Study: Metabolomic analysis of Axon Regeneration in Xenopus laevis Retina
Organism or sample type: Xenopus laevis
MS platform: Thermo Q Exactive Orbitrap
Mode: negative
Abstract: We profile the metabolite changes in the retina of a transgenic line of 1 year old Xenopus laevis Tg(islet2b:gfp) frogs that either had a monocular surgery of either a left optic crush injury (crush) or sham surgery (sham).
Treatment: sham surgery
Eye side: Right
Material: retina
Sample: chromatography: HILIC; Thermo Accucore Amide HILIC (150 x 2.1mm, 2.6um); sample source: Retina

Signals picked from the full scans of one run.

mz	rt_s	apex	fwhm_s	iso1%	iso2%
90.953	198	1.4e5	31	-	-
128.932	198	1.3e5	47	-	-
91.053	198	1.1e5	8	-	-
90.963	198	7.7e4	37	-	-
87.725	199	1.1e5	46	-	-
115.014	199	7.6e4	24	-	-
130.050	199	7.3e4	6	-	-
122.024	199	6.9e4	6	-	-
90.915	199	6.2e4	16	-	-
225.796	200	2.2e5	9	-	-
145.941	200	2.2e5	27	-	-
224.827	200	2.1e5	5	-	-
125.899	200	1.7e5	19	-	-
204.944	200	1.7e5	14	-	-
178.977	200	1.7e5	6	-	-
159.869	200	1.6e5	15	-	-
805.581	200	1.1e5	13	-	-
187.928	200	1.0e5	40	-	-
87.726	200	9.4e4	20	-	-
311.169	200	7.6e4	15	-	-
374.328	200	6.2e4	8	-	-
258.819	200	5.2e4	12	-	-
83.024	200	4.9e4	32	-	-
249.942	201	2.5e5	10	-	-
789.553	201	1.3e5	12	-	-
180.813	201	1.2e5	18	-	-
194.988	201	1.2e5	26	-	-
164.004	201	1.1e5	13	-	-
336.078	201	9.0e4	9	-	-
116.021	201	6.9e4	15	-	-
159.065	202	1.2e5	49	-	-
162.086	202	1.1e5	15	-	-
91.018	203	2.6e5	6	-	-
297.869	203	5.2e4	7	-	-
243.755	204	1.3e5	16	-	-
776.546	204	1.3e5	19	-	-
90.953	204	1.1e5	22	-	-
177.865	204	9.6e4	15	-	-
209.068	204	8.6e4	15	-	-
90.986	205	2.7e5	8	-	-
182.988	205	1.1e5	42	-	-
804.577	206	1.3e5	28	-	-
91.490	206	9.3e4	50	-	-
87.730	206	8.1e4	14	-	-
422.230	206	6.8e4	12	-	-
131.070	206	6.2e4	12	-	-
789.538	207	1.1e5	13	-	-
126.030	207	1.1e5	8	-	-
87.726	207	1.0e5	35	-	-
91.041	207	9.2e4	41	-	-
90.980	208	2.8e5	6	-	-
94.980	208	2.3e5	20	-	-
293.176	208	1.7e5	27	-	-
193.035	208	6.8e4	29	-	-
172.093	209	2.5e5	8	-	-
91.013	209	2.3e5	4	-	-
157.870	209	1.9e5	17	-	-
203.799	209	1.2e5	21	-	-
172.095	209	1.2e5	17	-	-
221.852	209	1.1e5	20	-	-
386.075	209	9.7e4	15	-	-
119.993	209	8.9e4	19	-	-
139.896	209	8.6e4	7	-	-
172.867	209	8.0e4	7	-	-
134.071	209	5.7e4	20	-	-
91.491	210	9.5e4	23	-	-
194.067	210	7.6e4	8	-	-
138.019	211	1.0e5	41	-	-
339.182	211	6.3e4	10	-	-
162.019	211	5.3e4	8	-	-
90.910	212	1.2e5	29	-	-
311.975	212	1.1e5	28	-	-
87.722	212	8.8e4	19	-	-
173.081	212	8.2e4	23	-	-
959.786	212	7.2e4	7	-	-
162.902	212	3.9e4	17	-	-
91.026	213	2.5e5	10	-	-
180.812	213	1.5e5	28	-	-
137.045	213	8.3e4	39	-	-
789.477	213	6.8e4	14	-	-
175.060	214	7.9e4	15	-	-
131.034	215	2.0e5	17	-	-
134.046	216	6.5e4	9	-	-
91.025	217	2.3e5	8	-	-
90.991	217	2.3e5	16	-	-
127.000	217	4.0e4	7	-	-
138.979	218	7.9e4	16	-	-
196.047	220	2.8e5	6	-	-
126.030	220	6.3e4	23	-	-
131.070	221	9.3e4	12	-	-
527.297	221	8.5e4	18	-	-
219.090	221	6.7e4	6	-	-
422.230	221	5.7e4	10	-	-
294.982	221	4.6e4	5	-	-
878.499	222	1.9e5	9	67	-
478.294	222	1.7e5	10	-	-
68.038	222	1.5e5	7	-	-
526.294	222	1.3e5	9	-	-
125.899	222	1.0e5	15	-	-
188.932	222	6.3e4	7	-	-
